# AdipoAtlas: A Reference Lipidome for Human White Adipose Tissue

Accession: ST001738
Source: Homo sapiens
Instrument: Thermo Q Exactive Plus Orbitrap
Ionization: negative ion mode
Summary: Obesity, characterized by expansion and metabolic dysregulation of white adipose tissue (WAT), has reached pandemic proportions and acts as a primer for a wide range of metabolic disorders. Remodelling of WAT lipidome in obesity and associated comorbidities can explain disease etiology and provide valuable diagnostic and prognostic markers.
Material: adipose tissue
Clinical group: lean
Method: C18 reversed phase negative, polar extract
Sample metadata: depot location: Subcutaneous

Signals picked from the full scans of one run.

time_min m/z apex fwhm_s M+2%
7.81 227.201 4.5e4 16 -
7.85 395.220 5.6e4 11 -
7.87 327.233 7.6e5 10 -
7.88 370.296 6.1e4 12 -
7.90 328.236 1.8e5 10 -
7.94 271.228 1.3e5 26 -
7.94 404.301 3.8e4 10 -
7.95 134.865 8.8e5 9 -
7.95 695.416 7.1e4 8 -
7.97 393.214 1.2e5 8 -
8.00 491.112 4.1e4 7 -
8.01 387.197 9.1e4 12 -
8.01 655.125 5.7e4 13 -
8.01 571.160 3.8e4 16 -
8.02 451.162 6.9e4 12 -
8.02 649.108 3.9e4 15 -
8.04 321.204 4.5e4 11 -
8.04 353.142 3.7e4 11 -
8.05 383.175 5.4e4 10 -
8.06 382.145 1.3e5 12 -
8.06 698.435 1.3e5 8 -
8.06 587.137 8.5e4 12 -
8.06 435.185 6.0e4 13 -
8.07 519.150 7.6e4 11 -
8.07 743.437 6.8e4 9 16
8.07 415.191 6.5e4 12 -
8.07 372.116 3.9e4 11 -
8.07 253.217 2.8e5 11 -
8.08 733.408 7.4e4 8 -
8.09 697.432 3.0e5 9 -
8.11 154.918 5.4e4 211 -
8.13 568.362 3.1e5 14 7
8.13 723.112 4.0e4 15 -
8.14 134.865 9.2e5 6 -
8.14 520.385 4.5e4 11 -
8.15 636.349 4.3e4 16 -
8.22 416.301 1.4e5 10 -
8.22 406.273 5.0e4 10 -
8.24 134.865 8.6e5 8 -
8.25 371.220 1.0e5 10 -
8.26 569.165 5.2e4 9 -
8.26 501.178 6.0e4 9 -
8.27 433.190 6.8e4 9 -
8.27 439.207 6.7e4 9 -
8.27 485.200 3.6e4 10 -
8.28 299.259 8.1e4 9 -
8.28 637.153 4.5e4 10 -
8.33 327.921 3.7e4 29 -
8.35 379.921 5.4e4 112 -
8.36 134.865 9.0e5 9 -
8.36 656.885 4.0e4 23 -
8.36 498.847 3.9e4 13 -
8.37 520.910 1.6e5 29 -
8.37 442.894 1.0e5 107 -
8.37 588.897 9.6e4 24 -
8.37 473.312 3.9e4 6 -
8.37 712.838 3.9e4 20 -
8.37 560.886 3.7e4 22 -
8.38 362.941 2.3e5 27 -
8.38 644.851 6.4e4 20 -
8.39 598.854 4.8e4 21 -
8.40 125.873 3.8e4 13 -
8.41 582.880 1.8e5 23 -
8.41 368.889 1.7e5 29 -
8.41 576.863 1.1e5 22 -
8.41 424.911 6.8e4 24 -
8.41 572.851 6.0e4 22 -
8.41 356.924 5.2e4 26 -
8.41 492.898 4.9e4 23 -
8.41 377.142 4.0e4 9 -
8.42 504.864 8.2e4 22 -
8.43 508.876 1.5e5 23 -
8.43 279.244 1.1e5 11 -
8.43 297.243 1.1e5 11 -
8.43 256.955 7.6e4 21 -
8.43 215.868 6.2e4 19 -
8.43 217.865 4.8e4 18 -
8.44 446.905 4.1e5 26 -
8.44 514.893 2.9e5 26 -
8.44 288.936 1.2e5 30 -
8.44 650.868 8.7e4 21 -
8.44 352.912 4.9e4 26 -
8.44 578.868 4.7e4 23 -
8.44 402.885 4.6e4 23 -
8.44 228.903 4.3e4 24 -
8.44 640.838 3.9e4 21 -
8.44 588.837 3.7e4 23 -
8.45 510.881 6.8e4 24 -
8.45 718.855 4.8e4 15 -
8.46 438.874 3.9e4 23 -
8.54 158.975 1.0e6 13 -
8.56 329.248 2.7e5 9 -
8.56 704.336 8.5e4 21 -
8.56 483.195 3.9e4 10 -
8.56 398.132 3.6e4 11 -
8.56 391.262 3.6e4 9 -
8.57 637.352 6.1e4 20 -
8.57 379.158 4.6e4 9 -
8.57 558.333 3.9e4 13 -
8.59 393.213 6.1e4 10 -
8.59 415.207 5.8e4 11 -
8.59 642.395 3.8e4 8 -
8.60 636.349 1.8e5 18 -
8.61 409.190 1.2e5 10 -
8.61 441.207 6.3e4 13 -
8.61 772.324 3.7e4 21 -
8.62 349.241 1.6e5 9 -
8.62 347.220 7.6e4 11 -
8.62 681.140 5.4e4 16 -
8.63 477.178 1.3e5 11 -
8.63 613.152 9.8e4 14 -
8.63 570.368 8.0e4 17 -
8.63 461.200 7.2e4 13 -
8.63 594.377 4.7e4 15 -
8.64 408.160 1.1e5 15 -
8.64 545.165 9.9e4 12 -
8.64 413.212 7.6e4 15 -
8.64 597.175 4.1e4 15 -
8.67 305.259 1.1e5 10 -
8.67 403.158 3.8e4 9 -
8.67 675.123 3.7e4 16 -
8.70 480.309 9.6e4 12 -
8.70 737.427 3.8e4 8 -
8.71 419.179 1.3e5 11 -
8.71 504.442 4.0e4 9 -
8.74 739.442 7.0e4 8 -
8.78 256.955 7.3e4 73 -
8.79 396.218 4.8e5 9 3
8.79 228.963 7.2e4 78 -
8.81 396.891 6.2e4 75 -
8.83 157.012 9.3e4 211 -
8.87 176.900 3.7e4 103 -
8.90 134.865 1.0e6 5 -
8.93 515.896 4.3e4 75 -
8.94 134.865 9.2e5 9 -
9.02 216.937 5.9e4 77 -
9.03 169.833 5.5e4 11 -
9.03 310.931 7.4e5 27 -
9.03 173.926 6.2e4 76 -
9.03 170.833 6.0e4 34 -
9.03 228.903 4.5e4 79 -
9.03 168.836 4.0e4 33 -
9.04 134.865 9.2e5 11 -
9.06 516.442 1.0e5 10 -
9.09 474.379 1.1e5 10 -
9.09 239.949 4.3e4 76 -
9.10 225.897 5.2e4 65 -
9.12 517.445 3.8e4 11 -
9.13 329.248 1.8e5 10 -
9.14 419.179 8.0e4 10 -
9.15 330.252 4.1e4 9 -
9.19 299.259 7.3e4 11 -
9.20 305.248 6.1e4 13 -
9.22 134.865 9.5e5 3 -
9.25 539.101 3.8e4 9 -
9.26 492.898 6.1e4 75 -
9.26 313.238 4.8e4 10 -
9.27 640.838 5.1e4 64 -
9.28 316.948 9.5e5 46 -
9.28 650.868 1.4e5 71 -
9.28 509.190 5.3e4 9 -
9.28 481.332 3.9e4 17 -
9.29 108.935 1.8e5 408 -
9.31 385.938 4.9e4 65 -
9.32 572.851 8.2e4 72 -
9.32 443.349 7.3e4 10 -
9.32 712.838 6.6e4 32 -
9.32 520.849 5.8e4 75 -
9.32 418.336 5.5e4 10 -
9.32 395.908 5.2e4 74 -
9.32 588.837 4.8e4 68 -
9.32 426.374 4.4e4 10 -
9.32 426.342 3.6e4 6 -
9.33 514.893 3.9e5 73 -
9.33 520.910 2.3e5 76 -
9.33 644.851 1.0e5 70 -
9.33 244.888 5.7e4 201 -
9.33 328.903 5.2e4 77 -
9.34 530.867 7.7e4 74 -
9.35 656.885 5.7e4 69 -
9.36 446.905 5.1e5 76 -
9.36 582.880 2.3e5 73 -
9.36 316.887 1.0e5 369 -
9.36 430.928 9.5e4 75 -
9.36 666.841 4.0e4 38 -
9.37 288.936 1.2e5 76 24
9.37 718.855 6.9e4 35 -
9.38 470.365 1.0e5 10 -
9.38 498.915 5.8e4 74 -
9.38 311.934 5.1e4 77 -
9.39 560.886 4.9e4 72 -
9.40 341.306 2.5e5 9 -
9.40 462.879 7.5e4 76 -
9.40 604.871 4.5e4 73 -
9.40 409.293 3.7e4 9 -
9.41 786.842 4.0e4 37 -
9.41 552.367 4.5e4 11 -
9.42 372.901 1.6e5 76 -
9.42 401.925 4.9e4 75 -
9.43 405.268 1.4e5 9 -
9.43 447.909 5.0e4 76 -
9.45 327.921 4.6e4 76 -
9.46 170.944 6.7e4 88 -
9.47 576.863 1.5e5 72 -
9.47 370.886 6.9e4 77 -
9.47 566.903 4.6e4 62 -
9.47 333.938 7.0e4 76 -
9.48 508.876 1.9e5 74 -
9.48 119.947 8.7e4 206 -
9.48 598.854 6.2e4 72 -
9.48 259.933 6.1e4 77 -
9.49 227.967 6.4e4 78 -
9.49 296.951 3.9e4 77 -
9.50 232.914 1.5e5 384 -
9.50 234.911 5.0e4 82 -
9.53 424.911 7.5e4 75 -
9.53 356.924 6.1e4 75 -
9.54 464.314 8.0e4 12 -
9.54 296.890 6.1e4 78 -
9.54 302.899 5.3e4 79 -
9.54 506.861 3.7e4 70 -
9.54 436.877 1.2e5 74 -
9.55 306.919 2.9e5 80 -
9.57 440.888 2.1e5 75 -
9.58 238.931 2.7e5 84 -
9.58 451.343 2.3e5 10 -
9.58 498.847 3.8e4 72 -
9.60 300.902 1.4e5 79 -
9.60 215.868 6.1e4 71 -
9.60 368.889 2.0e5 76 -
9.61 102.957 3.6e5 211 -
9.61 362.941 2.9e5 76 -
9.61 438.874 4.5e4 74 -
9.62 394.891 9.9e4 78 -
9.62 197.963 6.0e4 84 -
9.63 316.948 9.8e5 42 -
9.63 510.881 1.1e5 73 -
9.63 646.856 3.7e4 45 -
9.64 352.912 6.5e4 74 -
9.64 578.868 5.9e4 73 -
9.64 376.903 5.5e4 77 -
9.65 298.887 4.9e4 74 -
9.67 378.918 8.6e5 77 -
9.67 452.922 3.6e5 77 -
9.67 232.764 1.2e5 44 -
9.67 312.875 4.9e4 83 -
9.67 374.906 1.5e5 78 -
9.67 442.893 1.2e5 76 -
9.67 240.928 9.6e4 84 -
9.67 265.950 5.1e4 77 -
9.67 463.895 4.2e4 61 -
9.69 284.924 4.4e4 75 -
9.70 310.931 7.9e5 59 -
9.70 294.953 2.8e5 77 -
9.70 588.897 1.5e5 72 -
9.70 308.916 1.0e5 80 -
9.70 468.896 7.5e4 79 -
9.70 402.885 5.2e4 75 -
9.70 559.204 5.1e4 8 -
9.70 243.953 4.2e4 32 -
9.70 363.941 4.1e4 67 -
9.71 504.864 1.1e5 73 -
9.71 536.884 6.0e4 75 -
9.71 364.938 5.1e4 73 -
9.73 180.973 5.1e5 394 -
9.73 444.890 4.8e4 76 -
9.73 364.877 3.6e4 75 -
9.74 148.949 6.0e4 79 -
9.75 305.248 8.9e4 10 -
9.79 134.866 3.9e5 6 -
9.79 379.921 7.0e4 76 -
9.79 167.836 5.6e4 34 -
9.82 476.307 5.8e4 10 -
9.83 543.291 1.8e5 9 -
9.83 611.278 1.0e5 9 -
9.83 139.040 4.5e4 10 -
9.83 673.249 4.4e4 8 -
9.83 533.262 4.0e4 10 -
9.84 407.316 6.4e5 9 4
9.84 372.312 4.8e4 9 -
9.85 331.264 2.2e5 10 -
9.85 475.304 1.8e5 10 -
9.88 421.245 3.6e5 10 9
9.88 519.143 1.2e5 11 -
9.88 521.141 9.8e4 11 -
9.88 679.266 5.9e4 9 -
9.88 489.232 4.7e4 7 -
9.98 384.161 1.0e5 9 -
9.99 499.364 4.4e4 10 -
10.00 385.190 1.1e5 9 -
10.00 453.178 1.1e5 9 -
10.00 589.153 1.1e5 9 -
10.00 521.165 1.1e5 9 -
10.00 389.212 1.0e5 8 40
10.00 437.200 8.1e4 9 -
10.00 417.207 6.6e4 9 -
10.00 323.220 6.5e4 9 -
10.00 657.140 5.5e4 10 -
10.01 369.213 5.1e4 9 -
10.01 725.127 3.9e4 10 -
10.02 374.132 4.8e4 10 -
10.03 100.933 6.3e5 16 -
10.03 294.953 1.3e5 5 -
10.03 594.395 8.8e4 6 -
10.03 355.158 7.5e4 8 -
10.03 467.337 4.5e4 8 -
10.03 573.175 4.3e4 10 -
10.03 288.936 4.2e4 7 -
10.06 437.239 1.5e5 10 -
10.06 313.078 4.7e4 10 -
10.07 255.233 5.6e5 12 -
10.09 620.410 4.4e4 7 -
10.10 160.935 2.5e5 10 -
10.10 138.860 1.3e5 247 -
10.10 204.124 5.3e4 27 -
10.11 488.373 1.0e5 6 -
10.11 100.905 2.1e5 530 -
10.12 602.372 5.7e5 11 -
10.12 556.382 4.1e5 12 -
10.12 429.179 6.3e4 13 -
10.12 525.312 6.0e4 6 -
10.12 485.395 5.5e4 5 -
10.12 478.346 4.9e4 7 -
10.12 938.697 4.7e4 8 -
10.12 509.384 4.3e4 11 -
10.12 117.919 4.3e4 24 -
10.13 160.935 2.7e5 2 -
10.13 101.933 1.2e5 22 -
10.13 599.191 6.4e4 18 -
10.15 536.373 7.6e4 9 -
10.15 540.357 6.4e4 7 -
10.15 560.325 5.8e4 8 -
10.15 892.776 5.3e4 8 -
10.15 548.184 5.1e4 15 -
10.15 909.744 4.7e4 8 -
10.16 116.928 5.6e5 3 -
10.16 160.935 3.3e5 7 -
10.16 893.772 2.0e5 6 -
10.16 146.961 2.0e5 891 -
10.16 615.168 1.7e5 18 -
10.16 557.386 1.1e5 10 -
10.16 122.101 1.0e5 8 -
10.16 531.381 1.0e5 9 -
10.16 299.259 9.3e4 17 -
10.16 400.147 9.2e4 10 -
10.16 558.358 7.9e4 11 -
10.16 503.367 7.4e4 6 -
10.16 160.974 5.7e4 24 -
10.16 630.326 4.5e4 10 -
10.16 226.918 4.4e4 59 -
10.16 550.317 4.3e4 7 -
10.16 512.393 4.3e4 5 -
10.16 488.043 4.2e4 8 -
10.16 159.886 4.2e4 9 -
10.16 488.747 3.9e4 8 -
10.16 895.779 3.8e4 7 -
10.16 165.019 3.7e4 9 -
10.17 100.933 8.5e5 8 -
10.17 724.645 1.6e5 7 13
10.17 467.389 1.4e5 9 -
10.17 131.035 5.3e4 43 -
10.17 783.430 3.9e4 11 -
10.18 349.236 1.7e5 13 -
10.18 417.223 1.5e5 11 -
10.18 412.209 9.7e4 11 -
10.18 283.255 8.9e4 11 -
10.18 485.210 8.7e4 12 -
10.18 389.175 8.1e4 11 -
10.18 553.198 7.7e4 15 -
10.18 480.197 6.3e4 15 -
10.18 128.035 5.7e4 22 -
10.18 379.147 5.7e4 12 -
10.18 647.456 3.7e4 9 -
10.18 231.931 2.5e5 16 -
10.18 468.181 7.9e4 10 -
10.18 449.363 7.0e4 8 -
10.18 464.218 4.6e4 13 -
10.18 265.147 4.3e4 18 -
10.18 851.418 4.1e4 13 -
10.18 582.404 4.1e4 9 -
10.18 794.609 3.9e4 6 -
10.18 396.231 3.7e4 12 -
10.19 116.928 5.9e5 9 -
10.19 468.386 5.2e5 9 6
10.19 159.975 2.1e5 19 -
10.19 504.362 1.9e5 8 -
10.19 894.776 1.1e5 7 -
10.19 381.173 1.1e5 13 -
10.19 293.175 9.3e4 27 -
10.19 117.019 7.9e4 25 -
10.19 683.155 7.5e4 20 -
10.19 506.359 5.8e4 8 -
10.19 689.172 4.5e4 15 -
10.19 604.378 4.3e4 9 -
10.19 532.385 4.3e4 8 -
10.19 541.306 4.2e4 9 -
10.19 176.952 3.7e4 105 -
10.20 479.193 2.6e5 15 -
10.20 646.426 1.3e5 11 16
10.20 176.960 6.1e4 129 -
